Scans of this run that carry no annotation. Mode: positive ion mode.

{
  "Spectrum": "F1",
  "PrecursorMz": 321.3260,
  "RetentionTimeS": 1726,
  "MZ": [303.311, 238.993, 261.160, 263.311, 279.218, 304.220, 285.322, 195.141, 149.157, 123.084],
  "intensity": [999, 163, 146, 112, 99, 99, 91, 82, 82, 80]
}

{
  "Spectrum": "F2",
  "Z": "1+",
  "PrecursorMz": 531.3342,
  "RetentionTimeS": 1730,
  "MZ": [475.319, 513.409, 471.325, 514.351, 473.386, 487.113, 472.532, 446.296, 450.344, 483.351],
  "intensity": [999, 628, 203, 131, 104, 84, 73, 68, 56, 52]
}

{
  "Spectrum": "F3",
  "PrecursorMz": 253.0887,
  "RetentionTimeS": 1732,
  "MZ": [235.210, 211.023, 195.081, 59.016, 193.140, 217.229, 196.250, 151.045, 153.121, 207.135],
  "intensity": [999, 709, 692, 451, 356, 189, 172, 130, 108, 98]
}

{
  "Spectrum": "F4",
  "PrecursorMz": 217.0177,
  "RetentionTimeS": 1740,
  "MZ": [157.014, 199.061, 173.040, 155.056, 175.995, 175.052, 157.956, 189.063, 111.005, 159.062],
  "intensity": [999, 614, 505, 443, 242, 122, 69, 68, 60, 48]
}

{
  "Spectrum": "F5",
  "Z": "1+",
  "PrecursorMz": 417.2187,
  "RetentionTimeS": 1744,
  "MZ": [361.157, 363.137, 399.321, 375.139, 319.222, 305.068, 362.172, 332.927, 381.406, 263.189],
  "intensity": [999, 133, 131, 96, 78, 42, 18, 16, 15, 14]
}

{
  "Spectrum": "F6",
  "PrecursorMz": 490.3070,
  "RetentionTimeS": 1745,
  "MZ": [472.451, 473.365, 481.477, 431.468, 432.411, 430.491, 402.226, 455.091, 405.066, 458.430],
  "intensity": [999, 399, 175, 143, 129, 91, 89, 84, 73, 69]
}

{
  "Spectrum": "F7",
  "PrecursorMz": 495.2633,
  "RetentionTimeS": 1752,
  "MZ": [477.251, 439.198, 435.202, 459.484, 437.282, 421.420, 478.444, 289.124, 449.416, 259.086],
  "intensity": [999, 637, 332, 127, 124, 93, 81, 79, 72, 66]
}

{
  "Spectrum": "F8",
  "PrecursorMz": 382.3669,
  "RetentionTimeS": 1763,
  "MZ": [354.418, 364.323, 340.380, 365.311, 322.293, 326.353, 346.318, 336.382, 242.172, 323.335],
  "intensity": [999, 212, 151, 79, 76, 44, 38, 30, 26, 22]
}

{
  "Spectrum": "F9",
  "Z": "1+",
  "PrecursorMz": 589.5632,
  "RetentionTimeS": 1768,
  "MZ": [306.247, 571.376, 572.413, 573.472, 311.323, 531.505, 529.622, 505.099, 502.680, 558.557],
  "intensity": [999, 262, 249, 217, 188, 146, 125, 110, 107, 85]
}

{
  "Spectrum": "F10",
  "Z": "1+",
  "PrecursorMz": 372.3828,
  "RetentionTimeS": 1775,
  "MZ": [296.300, 300.296, 354.281, 355.231, 336.393, 116.039, 356.192, 329.981, 297.286, 301.366],
  "intensity": [999, 532, 494, 386, 195, 191, 161, 122, 116, 96]
}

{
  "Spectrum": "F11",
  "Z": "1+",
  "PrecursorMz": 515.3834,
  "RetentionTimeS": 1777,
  "MZ": [497.400, 498.454, 459.317, 430.006, 455.338, 457.081, 433.208, 469.424, 209.208, 496.393],
  "intensity": [999, 452, 375, 305, 249, 244, 145, 139, 132, 129]
}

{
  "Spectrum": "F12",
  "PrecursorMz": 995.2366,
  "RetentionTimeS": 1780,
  "MZ": [910.749, 977.889, 935.417, 978.801, 922.713, 936.805, 856.825, 818.954, 915.397, 954.020],
  "intensity": [999, 346, 220, 206, 178, 161, 151, 140, 134, 132]
}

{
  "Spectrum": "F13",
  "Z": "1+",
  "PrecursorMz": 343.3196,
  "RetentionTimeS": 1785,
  "MZ": [325.360, 287.247, 283.285, 326.294, 245.266, 240.290, 178.975, 111.067, 299.225, 284.090],
  "intensity": [999, 143, 116, 114, 109, 102, 86, 79, 73, 72]
}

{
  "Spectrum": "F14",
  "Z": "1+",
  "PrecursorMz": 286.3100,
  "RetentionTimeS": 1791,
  "MZ": [268.312, 269.268, 258.262, 244.098, 251.102, 105.067, 245.113, 228.989, 177.104, 85.077],
  "intensity": [999, 223, 68, 35, 29, 26, 25, 23, 21, 18]
}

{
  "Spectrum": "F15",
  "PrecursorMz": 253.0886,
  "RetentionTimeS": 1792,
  "MZ": [235.165, 195.056, 211.057, 192.994, 59.006, 196.209, 151.120, 236.222, 217.231, 179.014],
  "intensity": [999, 610, 538, 488, 335, 232, 159, 127, 119, 108]
}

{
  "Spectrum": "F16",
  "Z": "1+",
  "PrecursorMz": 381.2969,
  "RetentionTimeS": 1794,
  "MZ": [363.318, 381.302, 345.297, 321.299, 151.108, 315.385, 123.133, 325.352, 323.264, 209.182],
  "intensity": [999, 510, 191, 158, 119, 78, 70, 65, 58, 57]
}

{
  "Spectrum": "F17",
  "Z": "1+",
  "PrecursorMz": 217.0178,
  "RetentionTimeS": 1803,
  "MZ": [157.039, 173.167, 199.153, 175.988, 155.106, 175.075, 111.066, 133.016, 114.970, 158.014],
  "intensity": [999, 598, 535, 447, 353, 135, 109, 96, 82, 78]
}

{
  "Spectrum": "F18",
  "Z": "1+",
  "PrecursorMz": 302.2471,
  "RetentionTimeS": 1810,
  "MZ": [284.206, 285.217, 260.099, 241.882, 267.122, 218.264, 244.237, 162.043, 128.884, 217.052],
  "intensity": [999, 774, 531, 353, 251, 193, 170, 166, 147, 135]
}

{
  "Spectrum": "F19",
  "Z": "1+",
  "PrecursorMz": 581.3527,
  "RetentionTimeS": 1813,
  "MZ": [520.377, 563.453, 521.489, 564.482, 519.495, 523.535, 497.238, 496.200, 525.458, 546.360],
  "intensity": [999, 952, 723, 454, 421, 352, 291, 280, 224, 187]
}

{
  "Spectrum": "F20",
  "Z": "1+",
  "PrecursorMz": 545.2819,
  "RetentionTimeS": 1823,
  "MZ": [527.416, 487.176, 528.469, 526.475, 508.771, 459.934, 502.326, 523.424, 425.191, 503.421],
  "intensity": [999, 727, 472, 329, 241, 226, 178, 168, 167, 139]
}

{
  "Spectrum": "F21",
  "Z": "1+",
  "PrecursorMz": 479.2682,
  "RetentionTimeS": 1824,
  "MZ": [461.350, 462.363, 419.408, 433.159, 460.477, 421.373, 443.390, 435.229, 405.434, 326.378],
  "intensity": [999, 375, 229, 227, 195, 129, 113, 87, 78, 77]
}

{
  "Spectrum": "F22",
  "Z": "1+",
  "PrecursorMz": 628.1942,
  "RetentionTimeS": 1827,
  "MZ": [371.128, 222.987, 593.108, 341.326, 445.173, 355.127, 610.635, 569.338, 611.618, 206.976],
  "intensity": [999, 399, 363, 337, 311, 306, 241, 219, 170, 165]
}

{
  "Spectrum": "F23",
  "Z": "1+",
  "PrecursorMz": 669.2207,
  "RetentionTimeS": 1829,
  "MZ": [651.474, 652.379, 571.433, 611.587, 295.330, 384.358, 545.494, 627.257, 632.892, 181.173],
  "intensity": [999, 634, 555, 497, 326, 214, 214, 204, 196, 183]
}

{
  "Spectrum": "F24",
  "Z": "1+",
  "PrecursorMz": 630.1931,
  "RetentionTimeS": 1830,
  "MZ": [373.112, 612.758, 595.193, 545.042, 223.007, 372.159, 572.445, 357.099, 543.535, 571.496],
  "intensity": [999, 632, 616, 507, 394, 342, 336, 283, 261, 247]
}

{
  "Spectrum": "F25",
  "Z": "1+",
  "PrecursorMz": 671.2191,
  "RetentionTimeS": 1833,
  "MZ": [653.524, 652.632, 573.568, 654.530, 611.024, 572.253, 526.573, 589.340, 308.163, 645.039],
  "intensity": [999, 854, 786, 507, 479, 304, 239, 215, 209, 209]
}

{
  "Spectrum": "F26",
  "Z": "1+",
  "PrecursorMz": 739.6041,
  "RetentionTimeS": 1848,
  "MZ": [679.573, 721.575, 680.836, 681.782, 641.568, 722.571, 695.465, 696.516, 603.421, 399.463],
  "intensity": [999, 959, 831, 774, 620, 454, 405, 389, 378, 357]
}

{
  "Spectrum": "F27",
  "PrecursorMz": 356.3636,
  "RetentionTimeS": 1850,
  "MZ": [338.312, 268.066, 269.095, 339.280, 267.095, 286.072, 297.241, 282.174, 287.030, 285.135],
  "intensity": [999, 296, 234, 202, 122, 110, 72, 58, 55, 52]
}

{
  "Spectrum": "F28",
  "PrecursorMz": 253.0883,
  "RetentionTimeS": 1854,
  "MZ": [235.173, 194.970, 210.945, 192.966, 59.053, 196.114, 138.089, 217.220, 236.262, 137.018],
  "intensity": [999, 659, 556, 392, 192, 181, 159, 133, 106, 105]
}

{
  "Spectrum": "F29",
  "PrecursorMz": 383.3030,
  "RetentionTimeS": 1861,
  "MZ": [383.302, 355.377, 354.373, 327.077, 95.086, 276.267, 155.821, 184.814, 172.201, 223.805],
  "intensity": [999, 107, 100, 9, 7, 7, 7, 7, 7, 6]
}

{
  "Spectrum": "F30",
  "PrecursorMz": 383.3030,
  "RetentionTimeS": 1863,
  "MZ": [355.405, 354.407, 365.307, 323.274, 366.264, 137.076, 327.249, 207.137, 295.249, 309.022],
  "intensity": [999, 763, 761, 258, 107, 82, 77, 76, 73, 70]
}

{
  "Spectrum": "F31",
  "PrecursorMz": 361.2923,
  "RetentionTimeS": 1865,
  "MZ": [343.329, 344.235, 294.216, 312.249, 202.161, 188.170, 270.293, 175.104, 147.057, 176.119],
  "intensity": [999, 401, 191, 159, 137, 136, 134, 132, 128, 115]
}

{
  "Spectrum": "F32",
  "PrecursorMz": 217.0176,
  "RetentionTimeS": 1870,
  "MZ": [157.069, 199.030, 173.051, 155.129, 175.989, 158.060, 115.053, 128.989, 175.178, 200.179],
  "intensity": [999, 688, 449, 325, 274, 164, 105, 102, 99, 81]
}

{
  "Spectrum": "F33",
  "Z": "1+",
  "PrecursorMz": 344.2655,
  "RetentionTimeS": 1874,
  "MZ": [312.240, 294.299, 270.290, 326.276, 284.350, 242.139, 327.238, 311.257, 222.131, 188.153],
  "intensity": [999, 393, 144, 128, 102, 77, 70, 69, 61, 59]
}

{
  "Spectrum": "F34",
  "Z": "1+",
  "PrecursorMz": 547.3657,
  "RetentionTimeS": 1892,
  "MZ": [529.401, 530.457, 487.376, 489.399, 511.364, 503.337, 501.467, 263.022, 463.224, 389.364],
  "intensity": [999, 474, 223, 198, 164, 103, 102, 98, 96, 69]
}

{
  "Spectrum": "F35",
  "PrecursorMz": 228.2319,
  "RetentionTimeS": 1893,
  "MZ": [210.117, 211.095, 128.035, 186.034, 170.086, 193.142, 168.149, 192.127, 116.156, 175.129],
  "intensity": [999, 634, 460, 432, 404, 276, 259, 205, 155, 145]
}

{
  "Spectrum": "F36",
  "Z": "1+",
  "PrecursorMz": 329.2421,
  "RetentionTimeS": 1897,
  "MZ": [311.251, 253.014, 255.111, 251.064, 197.118, 268.338, 312.218, 209.108, 137.130, 177.057],
  "intensity": [999, 633, 389, 285, 173, 154, 127, 124, 116, 112]
}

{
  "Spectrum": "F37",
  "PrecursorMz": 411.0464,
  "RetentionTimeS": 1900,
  "MZ": [216.938, 329.227, 393.332, 392.352, 351.225, 375.446, 350.219, 394.374, 323.185, 355.282],
  "intensity": [999, 579, 143, 69, 49, 22, 22, 16, 13, 12]
}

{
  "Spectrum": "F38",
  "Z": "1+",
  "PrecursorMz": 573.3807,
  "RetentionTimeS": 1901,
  "MZ": [555.604, 515.423, 556.512, 513.484, 554.677, 379.408, 531.518, 529.494, 517.538, 497.570],
  "intensity": [999, 526, 352, 204, 198, 171, 156, 151, 145, 139]
}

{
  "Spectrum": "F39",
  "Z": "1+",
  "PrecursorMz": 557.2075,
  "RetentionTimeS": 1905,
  "MZ": [540.101, 183.086, 340.008, 357.364, 538.528, 472.328, 499.506, 497.398, 548.413, 371.306],
  "intensity": [999, 129, 121, 87, 64, 32, 28, 20, 14, 14]
}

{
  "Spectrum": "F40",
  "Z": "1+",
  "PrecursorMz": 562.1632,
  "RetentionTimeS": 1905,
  "MZ": [361.285, 562.165, 362.288, 421.370, 296.950, 460.272, 270.244, 306.946, 461.257, 379.298],
  "intensity": [999, 380, 207, 102, 91, 72, 63, 63, 56, 52]
}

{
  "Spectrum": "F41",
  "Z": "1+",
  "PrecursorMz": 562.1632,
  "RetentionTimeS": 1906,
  "MZ": [544.488, 361.395, 543.526, 516.444, 517.492, 502.512, 362.408, 501.607, 545.395, 487.449],
  "intensity": [999, 939, 545, 417, 322, 315, 314, 227, 209, 156]
}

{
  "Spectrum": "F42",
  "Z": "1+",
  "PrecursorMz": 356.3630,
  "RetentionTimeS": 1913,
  "MZ": [338.341, 266.286, 316.859, 90.055, 326.344, 295.299, 286.011, 326.853, 315.793, 201.998],
  "intensity": [999, 479, 400, 356, 326, 208, 204, 168, 133, 131]
}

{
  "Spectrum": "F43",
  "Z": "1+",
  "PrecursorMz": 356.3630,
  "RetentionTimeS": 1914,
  "MZ": [338.361, 339.342, 300.327, 296.279, 282.222, 298.278, 177.123, 269.238, 268.157, 326.404],
  "intensity": [999, 205, 156, 146, 125, 81, 73, 71, 69, 58]
}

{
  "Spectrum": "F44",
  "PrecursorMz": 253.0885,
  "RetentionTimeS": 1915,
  "MZ": [235.127, 194.951, 210.971, 59.011, 192.984, 196.177, 236.251, 138.076, 217.137, 177.056],
  "intensity": [999, 859, 554, 450, 434, 176, 176, 99, 75, 73]
}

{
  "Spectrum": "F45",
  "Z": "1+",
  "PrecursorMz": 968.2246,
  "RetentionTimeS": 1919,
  "MZ": [594.254, 612.240, 340.022, 951.114, 566.342, 949.862, 576.298, 910.688, 613.555, 826.137],
  "intensity": [999, 394, 133, 58, 25, 20, 19, 18, 16, 10]
}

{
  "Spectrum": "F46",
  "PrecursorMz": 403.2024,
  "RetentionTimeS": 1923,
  "MZ": [347.173, 385.403, 283.305, 291.135, 348.158, 329.253, 386.385, 146.091, 343.332, 197.109],
  "intensity": [999, 213, 88, 54, 54, 43, 35, 30, 26, 23]
}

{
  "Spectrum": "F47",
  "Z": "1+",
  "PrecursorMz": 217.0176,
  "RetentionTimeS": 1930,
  "MZ": [157.004, 173.097, 199.042, 155.093, 175.926, 174.959, 161.134, 158.008, 199.987, 83.083],
  "intensity": [999, 430, 415, 209, 202, 96, 83, 78, 69, 50]
}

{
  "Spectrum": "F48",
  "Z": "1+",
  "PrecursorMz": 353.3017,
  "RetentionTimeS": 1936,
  "MZ": [335.265, 317.282, 336.299, 291.221, 151.089, 122.959, 265.106, 109.069, 293.195, 191.122],
  "intensity": [999, 346, 229, 160, 123, 106, 105, 104, 91, 90]
}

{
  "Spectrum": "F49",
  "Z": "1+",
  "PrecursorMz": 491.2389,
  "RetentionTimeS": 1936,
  "MZ": [224.979, 491.240, 489.224, 184.889, 223.978, 487.209, 206.977, 184.073, 184.986, 488.224],
  "intensity": [999, 644, 362, 259, 219, 93, 86, 83, 83, 83]
}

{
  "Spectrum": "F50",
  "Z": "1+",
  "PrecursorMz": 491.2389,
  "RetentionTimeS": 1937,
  "MZ": [473.456, 431.358, 206.919, 184.874, 489.337, 472.718, 433.437, 474.358, 375.404, 329.330],
  "intensity": [999, 409, 248, 237, 202, 200, 184, 154, 146, 111]
}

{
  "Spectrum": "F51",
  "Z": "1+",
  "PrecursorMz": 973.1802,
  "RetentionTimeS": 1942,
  "MZ": [227.174, 955.627, 915.028, 913.636, 617.388, 635.448, 228.168, 930.951, 916.046, 555.432],
  "intensity": [999, 457, 271, 261, 236, 220, 210, 191, 178, 172]
}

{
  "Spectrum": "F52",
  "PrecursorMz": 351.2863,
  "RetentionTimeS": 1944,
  "MZ": [333.292, 351.290, 315.238, 305.382, 123.083, 334.307, 291.261, 151.017, 293.287, 109.100],
  "intensity": [999, 364, 251, 117, 106, 103, 93, 84, 78, 70]
}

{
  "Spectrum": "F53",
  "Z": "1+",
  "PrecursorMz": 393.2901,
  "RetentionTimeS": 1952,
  "MZ": [281.168, 148.973, 149.980, 280.172, 150.987, 375.324, 113.037, 279.134, 71.096, 114.036],
  "intensity": [999, 976, 827, 759, 612, 400, 340, 231, 224, 207]
}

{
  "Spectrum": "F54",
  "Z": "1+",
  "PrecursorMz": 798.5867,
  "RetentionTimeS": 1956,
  "MZ": [780.584, 591.666, 739.620, 599.553, 613.621, 738.627, 740.574, 755.023, 183.966, 781.614],
  "intensity": [999, 448, 422, 411, 330, 230, 210, 190, 187, 180]
}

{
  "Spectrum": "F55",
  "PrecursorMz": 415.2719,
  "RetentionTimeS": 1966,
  "MZ": [302.145, 415.273, 301.141, 189.016, 303.147, 190.019, 171.006, 172.009],
  "intensity": [999, 758, 493, 165, 106, 96, 91, 49]
}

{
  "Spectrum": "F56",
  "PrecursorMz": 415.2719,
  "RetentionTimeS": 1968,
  "MZ": [302.111, 301.119, 303.118, 397.357],
  "intensity": [999, 435, 220, 68]
}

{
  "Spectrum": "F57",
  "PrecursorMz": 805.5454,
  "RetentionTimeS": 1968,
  "MZ": [414.270, 415.273, 413.267, 606.553, 184.073, 538.324, 301.141, 605.544, 302.146, 453.884],
  "intensity": [999, 630, 593, 411, 330, 85, 53, 47, 43, 27]
}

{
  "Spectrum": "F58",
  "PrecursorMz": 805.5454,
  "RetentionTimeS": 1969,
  "MZ": [414.349, 415.346, 413.344, 606.664, 605.725, 620.758, 719.599, 787.798, 184.108, 607.300],
  "intensity": [999, 568, 567, 553, 61, 46, 26, 21, 17, 16]
}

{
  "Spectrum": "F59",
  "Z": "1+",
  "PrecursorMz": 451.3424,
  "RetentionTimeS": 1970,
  "MZ": [433.464, 434.477, 391.220, 393.102, 392.253, 154.953, 419.413, 377.420, 367.190, 365.257],
  "intensity": [999, 296, 191, 96, 93, 87, 73, 69, 61, 60]
}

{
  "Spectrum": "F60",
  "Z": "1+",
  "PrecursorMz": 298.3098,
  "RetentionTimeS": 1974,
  "MZ": [280.231, 281.225, 263.181, 239.136, 238.073, 245.301, 253.288, 256.142, 254.124, 252.165],
  "intensity": [999, 703, 243, 168, 113, 102, 73, 73, 58, 57]
}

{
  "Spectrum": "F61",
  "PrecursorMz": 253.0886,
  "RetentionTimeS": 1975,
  "MZ": [235.221, 210.999, 195.045, 193.115, 59.062, 196.189, 138.146, 217.258, 169.084, 177.197],
  "intensity": [999, 703, 566, 516, 321, 260, 135, 132, 126, 83]
}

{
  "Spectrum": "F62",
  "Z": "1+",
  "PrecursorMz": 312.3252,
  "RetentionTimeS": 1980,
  "MZ": [294.231, 295.228, 227.097, 276.280, 242.229, 252.181, 228.230, 195.061, 214.197, 266.298],
  "intensity": [999, 348, 209, 186, 149, 125, 117, 97, 89, 80]
}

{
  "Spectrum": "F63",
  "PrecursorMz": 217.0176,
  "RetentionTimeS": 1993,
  "MZ": [157.020, 199.113, 173.153, 155.079, 175.986, 199.778, 189.187, 115.055, 147.186, 111.102],
  "intensity": [999, 800, 728, 545, 197, 96, 90, 79, 69, 59]
}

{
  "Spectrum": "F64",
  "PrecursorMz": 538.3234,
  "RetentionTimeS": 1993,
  "MZ": [538.325, 477.272, 104.107, 167.980, 478.866, 184.074, 419.853, 495.281, 304.905, 322.914],
  "intensity": [999, 533, 437, 218, 96, 57, 49, 30, 19, 17]
}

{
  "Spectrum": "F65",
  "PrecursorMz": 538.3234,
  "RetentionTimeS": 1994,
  "MZ": [477.347, 167.865, 521.247, 478.524, 520.603, 505.207, 480.278, 452.875],
  "intensity": [999, 106, 90, 84, 78, 26, 14, 10]
}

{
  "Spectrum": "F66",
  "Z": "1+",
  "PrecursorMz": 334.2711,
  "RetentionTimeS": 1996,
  "MZ": [316.227, 204.015, 276.181, 249.933, 274.155, 317.183, 176.087, 307.147, 236.219, 306.207],
  "intensity": [999, 254, 254, 227, 207, 168, 160, 155, 146, 144]
}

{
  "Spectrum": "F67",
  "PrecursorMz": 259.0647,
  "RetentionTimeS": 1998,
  "MZ": [241.188, 217.059, 242.149, 199.062, 203.219, 231.287, 128.949, 123.006, 147.108, 201.055],
  "intensity": [999, 511, 390, 381, 348, 264, 245, 168, 157, 148]
}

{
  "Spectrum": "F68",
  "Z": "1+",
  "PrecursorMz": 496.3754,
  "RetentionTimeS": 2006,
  "MZ": [324.354, 342.364, 323.351, 322.347, 496.370, 184.073, 478.359, 422.330, 104.107, 340.357],
  "intensity": [999, 436, 417, 402, 387, 355, 262, 153, 116, 109]
}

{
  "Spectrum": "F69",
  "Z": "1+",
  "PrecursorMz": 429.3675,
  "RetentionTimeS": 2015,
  "MZ": [340.982, 318.956, 411.441, 342.076, 412.345, 371.070, 359.039, 369.436, 297.229, 373.302],
  "intensity": [999, 695, 668, 315, 303, 302, 144, 121, 118, 110]
}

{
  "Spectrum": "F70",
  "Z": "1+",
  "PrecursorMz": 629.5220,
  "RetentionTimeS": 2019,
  "MZ": [629.520, 517.397, 431.337, 543.462, 475.399, 452.975, 487.400, 259.065, 461.334, 614.501],
  "intensity": [999, 369, 190, 100, 73, 49, 27, 26, 24, 20]
}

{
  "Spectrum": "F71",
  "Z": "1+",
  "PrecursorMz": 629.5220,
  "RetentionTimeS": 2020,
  "MZ": [518.495, 517.481, 476.479, 475.468, 431.408, 543.573, 487.408, 363.337, 364.368, 393.443],
  "intensity": [999, 707, 219, 176, 162, 124, 53, 49, 42, 41]
}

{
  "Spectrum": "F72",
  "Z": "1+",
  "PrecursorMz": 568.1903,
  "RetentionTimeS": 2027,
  "MZ": [519.158, 371.054, 551.476, 550.532, 549.608, 508.618, 507.605, 510.528, 483.067, 519.780],
  "intensity": [999, 448, 259, 236, 163, 137, 105, 80, 76, 49]
}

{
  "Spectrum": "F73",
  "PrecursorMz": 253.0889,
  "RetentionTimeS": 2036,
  "MZ": [235.157, 210.972, 195.039, 59.077, 193.015, 217.102, 196.235, 236.287, 207.213, 197.204],
  "intensity": [999, 606, 601, 373, 340, 252, 171, 137, 105, 91]
}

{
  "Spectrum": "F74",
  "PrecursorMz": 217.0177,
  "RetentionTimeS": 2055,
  "MZ": [157.027, 199.117, 173.173, 155.003, 176.002, 175.115, 189.122, 159.159, 115.021, 158.020],
  "intensity": [999, 828, 471, 400, 362, 137, 90, 77, 77, 69]
}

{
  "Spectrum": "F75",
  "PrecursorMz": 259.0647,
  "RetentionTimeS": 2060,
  "MZ": [259.065, 114.914, 217.017, 156.960, 189.129, 175.115, 219.213, 244.205, 148.112],
  "intensity": [999, 73, 65, 42, 26, 24, 21, 19, 17]
}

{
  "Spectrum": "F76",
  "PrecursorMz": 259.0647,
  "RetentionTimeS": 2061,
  "MZ": [241.102, 217.095, 201.180, 199.057, 242.242, 231.209, 147.069, 159.091, 203.231, 173.997],
  "intensity": [999, 485, 414, 404, 377, 206, 194, 188, 167, 156]
}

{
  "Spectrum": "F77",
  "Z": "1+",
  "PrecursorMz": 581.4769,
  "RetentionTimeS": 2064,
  "MZ": [469.368, 470.387, 563.490, 185.046, 564.578, 525.375, 495.973, 521.465, 184.002, 523.558],
  "intensity": [999, 215, 186, 142, 75, 53, 50, 47, 39, 32]
}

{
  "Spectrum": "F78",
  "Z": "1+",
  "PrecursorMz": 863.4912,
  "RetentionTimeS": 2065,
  "MZ": [603.460, 283.019, 863.488, 621.469, 443.254, 581.479, 776.527, 265.009, 605.311, 184.073],
  "intensity": [999, 320, 214, 147, 90, 70, 32, 29, 28, 26]
}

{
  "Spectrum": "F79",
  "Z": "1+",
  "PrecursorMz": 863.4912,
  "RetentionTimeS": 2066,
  "MZ": [603.584, 604.628, 621.599, 845.690, 776.708, 605.560, 701.661, 443.293, 829.499, 283.101],
  "intensity": [999, 114, 111, 69, 39, 29, 23, 19, 17, 13]
}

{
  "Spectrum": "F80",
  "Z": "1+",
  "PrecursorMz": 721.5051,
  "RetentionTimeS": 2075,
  "MZ": [184.155, 703.813, 704.729, 702.855, 663.471, 606.630, 615.795, 705.669, 623.700, 605.767],
  "intensity": [999, 616, 575, 494, 454, 329, 310, 246, 245, 209]
}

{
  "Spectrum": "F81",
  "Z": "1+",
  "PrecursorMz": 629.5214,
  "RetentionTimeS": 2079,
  "MZ": [629.523, 517.398, 431.338, 475.400, 543.463, 487.400, 461.335, 614.501, 363.275, 557.479],
  "intensity": [999, 354, 187, 78, 71, 24, 22, 19, 17, 11]
}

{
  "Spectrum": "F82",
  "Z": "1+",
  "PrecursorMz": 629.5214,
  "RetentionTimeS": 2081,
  "MZ": [517.459, 431.384, 543.502, 487.494, 475.476, 461.393, 364.337, 599.612, 500.567, 518.373],
  "intensity": [999, 243, 173, 84, 82, 53, 39, 20, 19, 18]
}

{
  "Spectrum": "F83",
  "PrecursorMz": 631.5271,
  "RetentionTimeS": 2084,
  "MZ": [631.529, 519.403, 518.401, 432.340, 476.403, 454.976, 545.470, 433.344, 517.399, 544.466],
  "intensity": [999, 123, 122, 31, 28, 28, 24, 23, 21, 20]
}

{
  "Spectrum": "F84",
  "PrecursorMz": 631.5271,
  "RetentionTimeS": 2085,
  "MZ": [519.427, 518.428, 432.353, 545.534, 433.349, 476.467, 517.395, 544.510, 477.493, 431.350],
  "intensity": [999, 744, 195, 168, 157, 150, 147, 97, 76, 69]
}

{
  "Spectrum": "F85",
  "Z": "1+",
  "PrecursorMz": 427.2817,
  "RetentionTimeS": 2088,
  "MZ": [269.130, 409.405, 287.246, 410.308, 315.273, 367.185, 211.118, 128.955, 329.214, 183.192],
  "intensity": [999, 510, 258, 198, 191, 174, 167, 157, 128, 119]
}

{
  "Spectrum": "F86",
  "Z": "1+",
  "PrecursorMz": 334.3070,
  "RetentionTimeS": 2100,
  "MZ": [316.347, 274.215, 317.375, 278.317, 178.188, 262.264, 290.178, 80.986, 136.108, 319.379],
  "intensity": [999, 594, 231, 185, 168, 168, 157, 150, 124, 120]
}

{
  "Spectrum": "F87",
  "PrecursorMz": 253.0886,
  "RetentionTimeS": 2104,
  "MZ": [235.190, 211.022, 195.007, 193.091, 59.071, 236.223, 217.211, 138.123, 169.096, 165.173],
  "intensity": [999, 575, 476, 469, 191, 126, 124, 105, 99, 72]
}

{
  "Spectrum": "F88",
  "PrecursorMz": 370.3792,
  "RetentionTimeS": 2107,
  "MZ": [195.036, 352.358, 116.968, 329.008, 268.950, 310.996, 353.044, 97.101, 159.015, 95.085],
  "intensity": [999, 245, 102, 74, 71, 56, 41, 32, 32, 30]
}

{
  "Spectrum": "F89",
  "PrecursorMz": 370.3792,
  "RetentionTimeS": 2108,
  "MZ": [352.331, 328.950, 353.208, 355.044, 194.929, 335.373, 334.344, 311.027, 294.961, 124.092],
  "intensity": [999, 558, 234, 171, 126, 98, 97, 84, 70, 59]
}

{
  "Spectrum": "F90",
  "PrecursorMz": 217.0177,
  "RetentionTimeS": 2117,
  "MZ": [156.996, 199.095, 155.014, 173.020, 175.930, 111.004, 158.031, 129.067, 198.184, 189.213],
  "intensity": [999, 608, 449, 440, 398, 203, 164, 83, 59, 46]
}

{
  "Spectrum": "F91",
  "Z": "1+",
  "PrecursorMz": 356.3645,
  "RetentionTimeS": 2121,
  "MZ": [339.339, 338.340, 266.895, 267.953, 156.115, 212.271, 240.282, 269.030, 286.041, 270.248],
  "intensity": [999, 628, 74, 66, 55, 52, 51, 49, 37, 32]
}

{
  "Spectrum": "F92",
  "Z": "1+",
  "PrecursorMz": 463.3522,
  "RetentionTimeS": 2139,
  "MZ": [123.116, 128.953, 155.010, 445.418, 326.169, 179.930, 111.118, 360.354, 205.906, 349.364],
  "intensity": [999, 941, 666, 568, 488, 479, 474, 464, 440, 422]
}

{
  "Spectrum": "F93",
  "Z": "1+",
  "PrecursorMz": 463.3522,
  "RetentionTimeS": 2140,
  "MZ": [445.417, 446.348, 403.394, 405.329, 417.500, 427.438, 389.420, 363.382, 419.043, 378.320],
  "intensity": [999, 430, 303, 151, 85, 84, 79, 68, 57, 52]
}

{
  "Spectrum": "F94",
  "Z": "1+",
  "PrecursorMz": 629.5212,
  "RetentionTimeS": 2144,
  "MZ": [629.523, 518.401, 517.398, 432.340, 431.337, 476.403, 475.399, 544.465, 454.975, 543.463],
  "intensity": [999, 561, 286, 235, 198, 127, 125, 113, 111, 42]
}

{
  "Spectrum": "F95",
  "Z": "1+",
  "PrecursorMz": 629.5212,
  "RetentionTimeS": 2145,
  "MZ": [518.420, 517.493, 432.393, 544.523, 431.325, 476.502, 519.418, 612.441, 613.593, 488.477],
  "intensity": [999, 313, 200, 175, 106, 87, 86, 68, 65, 58]
}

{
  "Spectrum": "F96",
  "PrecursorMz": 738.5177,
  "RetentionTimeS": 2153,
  "MZ": [184.073, 185.077, 738.519, 186.078, 125.000],
  "intensity": [999, 257, 105, 99, 11]
}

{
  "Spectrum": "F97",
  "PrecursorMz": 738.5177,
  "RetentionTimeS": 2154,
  "MZ": [183.954, 184.979, 185.965, 720.499, 498.363, 597.531, 721.363, 653.643, 480.413, 680.856],
  "intensity": [999, 273, 144, 76, 45, 42, 38, 33, 27, 25]
}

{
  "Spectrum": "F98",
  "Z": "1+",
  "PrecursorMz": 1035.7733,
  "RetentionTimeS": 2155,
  "MZ": [950.652, 948.942, 1017.713, 913.410, 874.052, 887.698, 895.795, 949.684, 1000.757, 992.255],
  "intensity": [999, 992, 884, 753, 653, 564, 549, 538, 520, 519]
}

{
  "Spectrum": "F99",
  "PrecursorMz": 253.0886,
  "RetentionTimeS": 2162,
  "MZ": [235.133, 211.045, 195.103, 193.013, 59.071, 196.201, 236.153, 217.218, 123.115, 151.015],
  "intensity": [999, 733, 611, 444, 301, 233, 199, 145, 76, 72]
}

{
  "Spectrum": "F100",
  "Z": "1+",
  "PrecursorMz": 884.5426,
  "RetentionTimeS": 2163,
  "MZ": [797.510, 866.691, 825.584, 624.675, 716.479, 799.618, 798.597, 685.744, 824.925, 764.745],
  "intensity": [999, 497, 380, 314, 295, 262, 238, 176, 161, 144]
}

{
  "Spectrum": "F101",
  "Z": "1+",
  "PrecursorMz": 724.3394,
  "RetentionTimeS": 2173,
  "MZ": [707.675, 706.689, 705.709, 364.295, 665.517, 664.677, 666.685, 639.219, 600.732, 184.089],
  "intensity": [999, 922, 884, 870, 601, 508, 482, 393, 362, 315]
}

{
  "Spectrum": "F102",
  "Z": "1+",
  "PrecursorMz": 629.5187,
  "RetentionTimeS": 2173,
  "MZ": [629.521, 431.337, 517.397, 475.399, 543.462, 452.974, 363.274, 350.872, 368.882, 388.282],
  "intensity": [999, 841, 628, 482, 230, 166, 162, 94, 87, 85]
}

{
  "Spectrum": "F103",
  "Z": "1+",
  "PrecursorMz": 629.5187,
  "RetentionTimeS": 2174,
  "MZ": [517.445, 431.462, 543.419, 518.459, 487.396, 475.405, 611.557, 461.422, 544.420, 612.507],
  "intensity": [999, 225, 175, 140, 98, 97, 73, 50, 47, 44]
}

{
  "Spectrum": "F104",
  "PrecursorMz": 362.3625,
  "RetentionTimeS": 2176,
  "MZ": [345.368, 344.358, 307.209, 295.346, 313.291, 191.197, 303.284, 305.216, 270.305, 317.305],
  "intensity": [999, 653, 185, 172, 154, 132, 129, 128, 120, 106]
}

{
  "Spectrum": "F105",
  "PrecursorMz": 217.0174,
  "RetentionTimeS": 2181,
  "MZ": [157.026, 173.014, 199.135, 154.996, 175.991, 129.025, 157.953, 175.059, 115.009, 200.112],
  "intensity": [999, 530, 480, 423, 218, 143, 118, 92, 74, 67]
}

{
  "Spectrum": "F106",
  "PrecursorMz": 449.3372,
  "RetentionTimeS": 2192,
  "MZ": [431.445, 389.319, 413.424, 432.452, 391.177, 403.369, 123.064, 421.496, 375.455, 347.402],
  "intensity": [999, 233, 162, 154, 153, 108, 81, 73, 62, 59]
}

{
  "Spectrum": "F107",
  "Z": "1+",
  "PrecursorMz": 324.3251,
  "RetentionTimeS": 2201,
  "MZ": [307.222, 306.375, 268.224, 212.208, 254.283, 265.143, 240.257, 97.114, 282.311, 264.010],
  "intensity": [999, 739, 535, 526, 445, 443, 411, 347, 329, 318]
}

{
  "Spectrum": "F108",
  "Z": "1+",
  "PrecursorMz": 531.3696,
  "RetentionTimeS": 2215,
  "MZ": [513.545, 512.752, 488.386, 471.462, 487.443, 473.336, 446.097, 496.465, 456.482, 418.473],
  "intensity": [999, 466, 425, 347, 289, 189, 166, 142, 95, 90]
}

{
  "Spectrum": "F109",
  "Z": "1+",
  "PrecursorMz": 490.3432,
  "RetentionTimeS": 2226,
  "MZ": [473.452, 472.469, 481.516, 446.497, 403.190, 402.030, 454.108, 430.324, 433.496, 431.447],
  "intensity": [999, 812, 285, 272, 258, 216, 159, 145, 134, 129]
}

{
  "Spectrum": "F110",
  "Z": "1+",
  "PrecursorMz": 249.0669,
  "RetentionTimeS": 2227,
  "MZ": [231.117, 161.037, 151.085, 203.157, 207.089, 135.050, 121.028, 188.927, 149.037, 213.078],
  "intensity": [999, 363, 257, 226, 205, 154, 143, 129, 123, 121]
}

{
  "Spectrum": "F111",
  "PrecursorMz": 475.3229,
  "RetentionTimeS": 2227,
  "MZ": [363.200, 362.197, 419.262, 361.193, 306.133, 307.137, 418.259, 475.327, 305.130, 128.954],
  "intensity": [999, 636, 324, 109, 109, 98, 89, 45, 37, 14]
}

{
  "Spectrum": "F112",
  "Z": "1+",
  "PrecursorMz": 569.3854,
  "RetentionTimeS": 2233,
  "MZ": [551.553, 513.388, 550.783, 552.576, 525.229, 509.352, 511.559, 485.099, 453.402, 524.192],
  "intensity": [999, 734, 382, 347, 347, 289, 261, 189, 153, 147]
}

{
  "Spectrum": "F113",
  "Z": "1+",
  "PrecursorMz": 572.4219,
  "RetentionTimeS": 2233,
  "MZ": [100.112, 417.256, 473.318, 361.193],
  "intensity": [999, 242, 132, 131]
}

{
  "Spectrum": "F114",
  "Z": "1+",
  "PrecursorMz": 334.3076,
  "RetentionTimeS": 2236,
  "MZ": [316.268, 276.163, 250.022, 317.156, 246.095, 159.992, 241.992, 263.255, 249.116, 235.170],
  "intensity": [999, 371, 340, 328, 275, 252, 228, 192, 183, 148]
}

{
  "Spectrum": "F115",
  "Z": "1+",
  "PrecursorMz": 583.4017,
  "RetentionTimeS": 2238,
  "MZ": [522.372, 565.516, 523.369, 566.616, 525.296, 564.587, 521.456, 547.674, 499.319, 557.264],
  "intensity": [999, 579, 324, 215, 213, 152, 108, 106, 77, 75]
}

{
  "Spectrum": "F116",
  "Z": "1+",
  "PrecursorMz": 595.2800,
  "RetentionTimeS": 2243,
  "MZ": [578.335, 239.170, 577.680, 322.056, 576.551, 537.516, 536.864, 559.542, 535.363, 586.405],
  "intensity": [999, 521, 464, 407, 104, 52, 45, 42, 37, 32]
}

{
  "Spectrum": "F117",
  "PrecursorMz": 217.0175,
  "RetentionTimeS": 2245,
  "MZ": [157.083, 173.040, 199.101, 155.011, 175.966, 115.039, 189.169, 199.990, 175.017, 174.007],
  "intensity": [999, 899, 663, 534, 313, 134, 86, 82, 71, 68]
}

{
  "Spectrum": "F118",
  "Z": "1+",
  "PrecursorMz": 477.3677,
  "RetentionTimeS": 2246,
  "MZ": [459.400, 460.293, 421.309, 420.286, 419.260, 417.170, 393.146, 461.111, 441.437, 433.219],
  "intensity": [999, 594, 450, 379, 221, 179, 155, 110, 108, 99]
}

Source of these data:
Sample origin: Homo sapiens
Instrument: LTQ Orbitrap Velos
Material: Calu-3 2B4 cells
Method: lipidomics, positive mode
Time: 0 hours
Treatment: mock infection
Title: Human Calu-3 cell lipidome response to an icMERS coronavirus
